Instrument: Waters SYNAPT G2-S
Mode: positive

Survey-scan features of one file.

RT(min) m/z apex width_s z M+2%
9.21 139.1233 2.9e2 15 - -
9.29 173.1280 1.0e3 24 - -
9.29 150.1125 1.0e3 28 - -
9.29 258.2770 9.6e2 36 - -
9.29 130.0868 9.5e2 32 - -
9.29 189.1593 7.4e2 32 - -
9.29 121.0403 7.4e2 25 - -
9.29 206.1169 6.3e2 33 - -
9.29 116.0705 4.6e2 17 - -
9.29 110.0718 4.5e2 17 - -
9.29 279.6841 3.9e2 24 - -
9.29 252.1700 3.6e2 17 - -
9.29 343.0137 3.2e2 81 - -
9.35 351.0986 1.2e3 25 - -
9.35 763.2144 1.1e3 28 - -
9.35 309.2181 8.5e2 24 - -
9.35 837.2270 8.4e2 28 - -
9.35 226.1449 8.4e2 17 - -
9.35 308.1847 8.4e2 20 - -
9.35 148.0969 8.3e2 28 - -
9.35 310.1760 8.0e2 21 - -
9.35 134.0815 7.3e2 32 - -
9.35 409.2761 6.6e2 33 - -
9.35 323.1957 6.1e2 117 - -
9.35 477.2985 6.0e2 166 - -
9.35 215.1384 5.9e2 28 - -
9.35 280.0959 5.6e2 32 - -
9.35 381.2483 5.5e2 28 - -
9.35 237.1950 4.4e2 25 - -
9.35 133.0859 4.3e2 24 - -
9.35 322.2113 4.1e2 28 - -
9.35 152.1070 3.8e2 37 - -
9.35 170.1176 3.5e2 24 - -
9.35 343.9912 3.3e2 52 - -
9.43 310.2010 1.2e3 25 - -
9.43 721.5030 7.4e2 20 - -
9.43 334.3373 7.3e2 73 - -
9.43 139.0504 5.5e2 24 - -
9.43 664.4561 4.9e2 41 - -
9.43 280.1887 4.4e2 85 - -
9.43 306.3044 3.9e2 40 - -
9.43 613.1905 3.8e2 28 - -
9.43 348.3213 3.5e2 28 - -
9.43 242.2831 3.3e2 40 - -
9.43 764.2081 3.2e2 53 - -
9.43 286.3100 3.0e2 24 - -
9.49 165.9669 6.4e2 20 - -
9.49 354.2843 4.7e2 65 - -
9.49 801.2517 3.8e2 48 - -
9.49 400.9831 2.8e2 21 - -
9.57 162.3782 1.3e3 20 - -
9.57 613.1780 7.6e2 36 1 -
9.57 162.5075 7.0e2 20 - -
9.57 132.0659 5.4e2 28 - -
9.63 162.4842 9.4e2 15 - -
9.63 537.1587 3.3e2 32 - -
9.63 163.4842 2.5e2 16 - -
9.68 361.0381 6.7e2 15 - -
9.68 152.0710 5.0e2 41 - -
9.68 103.0756 3.4e2 35 - -
9.76 162.3452 1.2e3 25 - -
9.76 115.0507 6.9e2 25 - -
9.76 264.1246 6.0e2 25 - -
9.76 564.3570 3.6e2 48 - -
9.76 241.2728 2.1e2 25 - -
9.82 133.0736 1.0e3 16 - -
9.82 688.2076 1.0e3 20 - -
9.82 209.2009 4.4e2 53 - -
9.82 445.2613 4.0e2 36 - -
9.82 246.0782 3.4e2 16 - -
9.82 506.2745 3.3e2 93 - -
9.90 401.2347 5.4e2 61 - -
9.90 214.2528 5.1e2 72 - -
9.90 221.0835 4.9e2 52 - -
9.90 689.1892 4.6e2 45 - -
9.90 237.1969 4.0e2 21 - -
9.90 149.0608 3.0e2 56 - -
9.96 178.1072 9.3e2 33 - -
9.96 212.2370 7.3e2 165 - -
9.96 468.3885 5.9e2 37 - -
9.96 148.0968 5.4e2 16 - -
10.04 104.0711 1.1e3 17 - -
10.04 186.1069 1.0e3 45 - -
10.04 348.3248 5.5e2 250 - -
10.04 556.4392 5.3e2 45 - -
10.04 209.0114 4.2e2 56 - -
10.04 400.9820 3.4e2 113 - -
10.04 802.2459 2.9e2 33 - -
10.10 130.0863 8.7e2 28 - -
10.10 138.0919 6.9e2 37 - -
10.10 326.9648 6.6e2 73 - -
10.10 230.0960 5.7e2 25 - -
10.10 159.1135 5.7e2 33 - -
10.10 375.0961 5.1e2 33 - -
10.10 109.0764 5.1e2 40 - -
10.10 476.3055 4.5e2 68 - -
10.10 219.1872 3.9e2 40 - -
10.15 274.1869 1.3e3 15 - -
10.15 173.1290 1.1e3 37 - -
10.15 111.0555 9.6e2 20 - -
10.15 230.1389 8.8e2 12 - -
10.15 486.5020 7.1e2 90 - -
10.15 129.1026 6.9e2 15 - -
10.15 343.2945 6.8e2 25 - -
10.15 144.0479 6.7e2 44 - -
10.15 371.2280 6.7e2 45 - -
10.15 184.0896 6.6e2 25 - -
10.15 116.0709 6.4e2 28 - -
10.15 187.1432 4.1e2 37 - -
10.15 208.1327 3.6e2 28 - -
10.15 371.0979 3.2e2 20 - -
10.23 346.1847 1.2e3 15 - -
10.23 156.9617 1.2e3 20 - -
10.23 268.2629 1.1e3 32 - -
10.23 224.1285 1.1e3 48 - -
10.23 145.0971 7.6e2 37 - -
10.23 297.2172 6.6e2 25 - -
10.23 248.1493 6.5e2 57 - -
10.23 172.1337 6.3e2 37 - -
10.23 252.1710 6.3e2 32 - -
10.23 678.7885 6.2e2 28 - -
10.23 170.9781 6.2e2 28 - -
10.23 285.3342 6.0e2 105 - -
10.23 180.9982 5.8e2 20 - -
10.23 229.1173 5.1e2 32 - -
10.23 289.1414 4.8e2 33 - -
10.23 340.1936 4.8e2 48 - -
10.23 138.0548 4.3e2 33 - -
10.23 255.0907 4.1e2 17 - -
10.23 415.2521 3.8e2 32 - -
10.23 280.1746 3.7e2 56 - -
10.23 170.1290 3.3e2 15 - -
10.23 527.2468 3.1e2 28 - -
10.23 207.1496 2.7e2 32 - -
10.29 205.0351 9.0e2 28 - -
10.29 204.1216 6.4e2 20 - -
10.29 380.1536 6.3e2 28 - -
10.29 512.4102 6.1e2 45 - -
10.29 322.2121 6.0e2 33 - -
10.29 166.0872 5.6e2 24 - -
10.29 127.0734 5.6e2 32 - -
10.29 170.1374 5.4e2 90 - -
10.29 162.9879 5.0e2 28 - -
10.29 192.1382 4.2e2 206 - -
10.29 187.1062 4.2e2 25 - -
10.29 195.1857 4.1e2 48 - -
10.29 195.1225 4.0e2 53 - -
10.29 369.3829 3.7e2 85 - -
10.29 139.1232 3.3e2 37 - -
10.29 238.1800 3.0e2 37 - -
10.29 489.0542 3.0e2 28 - -
10.37 263.0372 1.1e3 13 - -
10.37 178.0585 9.8e2 97 - -
10.37 266.9981 6.5e2 40 - -
10.37 381.1576 6.3e2 24 - -
10.37 477.2998 3.8e2 20 - -
10.37 357.2087 3.6e2 45 - -
10.43 210.1137 1.1e3 21 - -
10.43 240.2699 9.4e2 32 - -
10.43 349.1816 6.4e2 45 - -
10.43 293.1675 6.3e2 37 - -
10.43 117.0551 4.8e2 25 - -
10.51 215.1258 5.8e2 60 - -
10.51 763.2024 4.1e2 17 - -
10.57 186.9953 1.1e3 15 - -
10.57 530.8240 1.1e3 15 - -
10.57 614.8122 9.3e2 17 - -
10.57 314.9019 7.7e2 15 - -
10.57 742.7516 7.0e2 15 - -
10.57 782.7740 6.0e2 15 - -
10.57 250.8921 5.9e2 24 - -
10.57 652.7651 5.4e2 15 - -
10.57 674.8060 4.2e2 15 - -
10.63 499.8261 1.3e3 15 - -
10.63 292.9582 1.3e3 20 - -
10.63 332.8945 1.2e3 28 - -
10.63 398.8387 1.1e3 28 - -
10.63 186.9129 1.1e3 15 - -
10.63 502.8121 1.0e3 20 - -
10.63 572.8041 1.0e3 15 - -
10.63 239.9826 1.0e3 12 - -
10.63 398.9230 9.6e2 15 - -
10.63 504.8058 9.3e2 25 - -
10.63 292.8771 8.6e2 24 - -
10.63 804.7523 7.6e2 15 - -
10.63 544.7930 7.5e2 15 - -
10.63 504.8872 7.5e2 15 - -
10.63 413.8596 7.0e2 15 - -
10.63 146.9256 6.1e2 44 - -
10.63 478.8494 5.5e2 20 - -
10.63 633.7753 5.1e2 15 - -
10.63 549.8053 5.1e2 15 - -
10.63 608.7759 4.4e2 15 - -
10.63 211.9127 2.8e2 40 - -
10.63 414.8137 2.8e2 20 - -
10.71 290.1815 1.4e3 17 - -
10.71 199.9906 1.2e3 17 - -
10.71 568.7812 1.1e3 20 - -
10.71 145.0497 9.8e2 21 - -
10.71 379.1931 8.3e2 57 - -
10.71 332.8684 8.1e2 15 - -
10.71 325.1114 7.8e2 17 - -
10.71 359.2396 7.6e2 44 - -
10.71 610.7658 7.5e2 15 - -
10.71 764.7351 7.4e2 15 - -
10.71 381.0795 7.3e2 13 - -
10.71 801.2458 6.8e2 40 - -
10.71 276.0502 4.4e2 37 - -
10.76 305.1562 1.1e3 57 - -
10.76 331.2069 1.0e3 57 - -
10.76 173.0784 9.8e2 53 - -
10.76 423.2203 8.1e2 37 - -
10.76 337.1036 5.8e2 57 - -
10.76 271.1511 5.3e2 37 - -
10.76 393.2965 4.1e2 24 - -
10.76 122.9804 4.1e2 52 - -
10.76 139.1234 3.5e2 108 - -
10.76 301.1607 3.0e2 32 - -
10.84 129.1027 1.3e3 17 - -
10.84 751.2245 7.8e2 210 - -
10.84 467.2455 6.6e2 37 - -
10.84 346.3079 6.0e2 65 - -
10.84 209.9146 5.1e2 73 - -
10.84 274.1699 3.5e2 28 - -
10.90 203.0526 1.1e3 17 - -
10.90 335.1678 9.1e2 37 - -
10.90 250.1290 9.0e2 48 - -
10.90 335.1249 7.5e2 48 - -
10.90 317.1931 6.3e2 28 - -
10.90 209.2008 6.1e2 81 - -
10.90 514.5277 4.9e2 44 - -
10.90 268.9771 4.8e2 215 - -
10.90 343.9914 3.2e2 32 - -
10.98 309.1887 5.3e2 53 - -
10.98 324.9852 3.9e2 121 - -
10.98 250.9407 3.3e2 33 - -
11.04 209.1658 9.2e2 113 - -
11.04 334.3373 8.7e2 73 - -
11.04 125.0713 7.7e2 125 - -
11.04 365.1350 6.8e2 68 - -
11.04 351.0929 6.4e2 85 - -
11.04 371.0624 5.4e2 53 - -
11.04 297.1448 5.4e2 37 - -
11.04 235.9128 5.0e2 213 - -
11.04 429.3175 3.7e2 53 - -
11.04 267.0081 3.5e2 37 - -
11.10 213.1229 1.1e3 24 - -
11.10 613.1845 8.3e2 93 - -
11.10 178.1440 5.9e2 206 - -
11.10 310.1482 5.6e2 108 - -
11.10 503.1052 5.6e2 118 - -
11.10 458.4664 5.5e2 45 - -
11.10 745.8781 5.3e2 20 - -
11.10 315.1758 4.2e2 68 - -
11.10 231.2514 3.8e2 28 - -
11.10 261.1951 2.9e2 37 - -
11.18 613.1755 7.3e2 24 - -
11.18 248.1617 7.0e2 85 - -
11.18 130.0865 5.6e2 32 - -
11.18 206.6532 5.5e2 45 - -
11.18 322.2115 5.5e2 150 - -
11.18 181.1338 5.4e2 72 - -
11.18 399.2509 4.3e2 40 - -
11.18 125.1075 4.0e2 28 - -
11.18 237.1563 2.2e2 40 - -
11.24 413.2635 1.0e3 57 - -
11.24 266.9989 9.6e2 121 - -
11.24 751.2334 9.2e2 40 - -
11.24 371.1002 4.9e2 161 - -
11.24 206.1377 4.9e2 28 - -
11.24 275.1066 4.4e2 85 - -
11.24 290.1731 3.6e2 45 - -
11.24 365.2761 3.6e2 41 - -
11.24 423.1947 3.3e2 17 - -
11.32 804.4043 7.4e2 17 - -
11.32 223.0637 5.5e2 80 - -
11.32 306.3088 4.8e2 28 - -
11.32 441.2943 4.6e2 65 - -
11.32 184.1697 3.0e2 57 - -
11.32 608.3858 2.8e2 40 - -
11.37 177.1241 1.0e3 24 - -
11.37 309.2157 8.1e2 65 - -
11.37 342.0165 7.1e2 120 - -
11.37 359.1270 6.0e2 20 - -
11.37 407.2269 5.2e2 37 - -
11.37 266.1596 4.5e2 20 - -
11.37 204.1133 3.7e2 37 - -
11.37 148.0976 3.4e2 61 - -
11.37 225.1467 2.9e2 44 - -
11.45 356.1895 1.1e3 28 - -
11.45 731.3742 5.5e2 25 - -
11.45 354.1744 5.3e2 77 - -
11.45 251.0426 4.6e2 28 - -
11.45 233.9155 4.2e2 77 - -
11.45 594.3675 3.4e2 32 - -
11.45 151.0972 2.6e2 32 - -
11.51 160.9014 1.3e3 45 - -
11.51 608.1578 7.0e2 25 - -
11.51 542.1854 6.8e2 25 - -
11.51 261.1301 5.9e2 85 - -
11.51 120.1022 4.7e2 226 - -
11.51 253.1410 4.5e2 28 - -
11.51 413.2586 3.9e2 25 - -
11.51 105.0338 3.8e2 40 - -
11.51 252.1946 3.7e2 53 - -
11.51 209.0108 3.6e2 52 - -
11.51 281.1861 3.4e2 97 - -
11.51 600.4661 3.2e2 80 - -
11.51 211.9132 3.1e2 37 - -
11.57 340.1952 1.3e3 25 - -
11.57 226.1437 1.1e3 110 - -
11.57 246.1549 4.7e2 24 - -
11.57 225.1948 4.4e2 48 - -
11.57 259.2817 3.6e2 48 - -
11.57 414.2680 3.3e2 52 - -
11.57 187.1271 2.9e2 37 - -
11.65 224.1280 1.0e3 203 - -
11.65 111.0748 9.1e2 85 - -
11.65 207.0320 8.5e2 153 - -
11.65 282.1531 7.0e2 20 - -
11.65 689.2013 6.5e2 24 - -
11.65 170.1368 4.7e2 45 - -
11.65 163.0756 4.2e2 121 - -
11.65 118.0649 3.1e2 32 - -
11.71 252.1703 9.9e2 145 - -
11.71 613.1766 8.3e2 48 - -
11.71 417.0348 5.9e2 41 - -
11.71 468.3863 5.6e2 101 - -
11.71 556.4397 5.2e2 105 - -
11.71 166.0862 3.1e2 20 - -
11.79 168.0475 5.7e2 93 - -
11.79 550.3407 4.0e2 48 - -
11.79 176.1072 3.8e2 44 - -
11.79 103.0759 3.5e2 101 - -
11.79 457.2642 3.0e2 45 - -
11.85 134.1179 1.3e3 339 - -
11.85 209.1730 1.2e3 65 - -
11.85 359.1221 7.3e2 48 - -
11.85 343.2344 6.8e2 13 - -
11.85 764.2127 5.6e2 157 - -
11.85 221.0840 4.9e2 117 - -
11.85 184.0737 4.8e2 37 - -
11.85 309.1638 4.5e2 41 - -
11.85 710.1943 3.9e2 52 - -
11.85 180.1030 3.5e2 57 - -
11.85 269.2649 3.3e2 37 - -
11.85 111.0552 3.2e2 24 - -
11.85 182.0820 3.2e2 28 - -
11.93 312.1648 1.3e3 28 - -
11.93 437.1487 1.2e3 12 - -
11.93 327.1996 8.5e2 85 - -
11.93 297.1444 7.3e2 130 - -
11.93 228.0865 7.0e2 32 - -
11.93 338.1432 6.2e2 45 - -
11.93 838.2343 5.7e2 28 - -
11.93 322.2157 4.2e2 35 - -
11.93 430.0880 4.2e2 173 - -
11.93 489.2871 4.1e2 57 - -
11.93 324.3247 4.0e2 68 - -
11.93 130.0860 3.7e2 28 - -
11.93 250.1933 3.4e2 32 - -
11.93 139.9513 3.3e2 33 - -
11.93 286.3101 3.2e2 32 - -
11.93 175.1332 3.2e2 37 - -
11.93 151.0972 2.9e2 53 - -
11.93 506.3135 2.8e2 85 - -
11.98 282.0542 9.7e2 24 - -
11.98 239.1498 8.7e2 37 - -
11.98 206.1202 7.3e2 60 - -
11.98 280.1391 4.7e2 68 - -
11.98 238.1801 4.2e2 170 - -
11.98 109.0765 4.0e2 40 - -
11.98 119.0893 3.9e2 81 - -
11.98 327.0759 3.7e2 85 - -
11.98 171.9776 3.4e2 52 - -
11.98 242.2840 3.3e2 48 - -
12.04 176.8753 7.8e2 223 - -
12.04 417.0485 7.0e2 37 - -
12.04 158.9587 5.2e2 72 - -
12.04 209.2012 5.0e2 68 - -
12.04 151.8620 4.6e2 141 - -
12.04 343.9930 4.4e2 32 - -
12.04 236.1485 3.9e2 92 - -
12.04 283.0111 3.6e2 73 - -
12.04 237.1932 3.4e2 28 - -
12.04 309.1870 3.3e2 40 - -
12.12 663.4506 1.3e3 97 - -
12.12 763.2213 6.8e2 32 - -
12.12 237.1598 5.6e2 117 - -
12.12 173.1292 3.9e2 80 - -
12.12 263.1757 3.3e2 28 - -
12.18 206.1168 7.9e2 113 - -
12.18 371.0638 5.1e2 35 - -
12.18 538.1608 4.2e2 186 - -
12.18 363.3093 4.2e2 130 - -
12.18 254.1390 3.1e2 40 - -
12.18 182.1176 2.8e2 52 - -
12.26 762.2058 1.3e3 48 - -
12.26 199.1806 5.3e2 53 - -
12.26 166.1591 4.6e2 185 - -
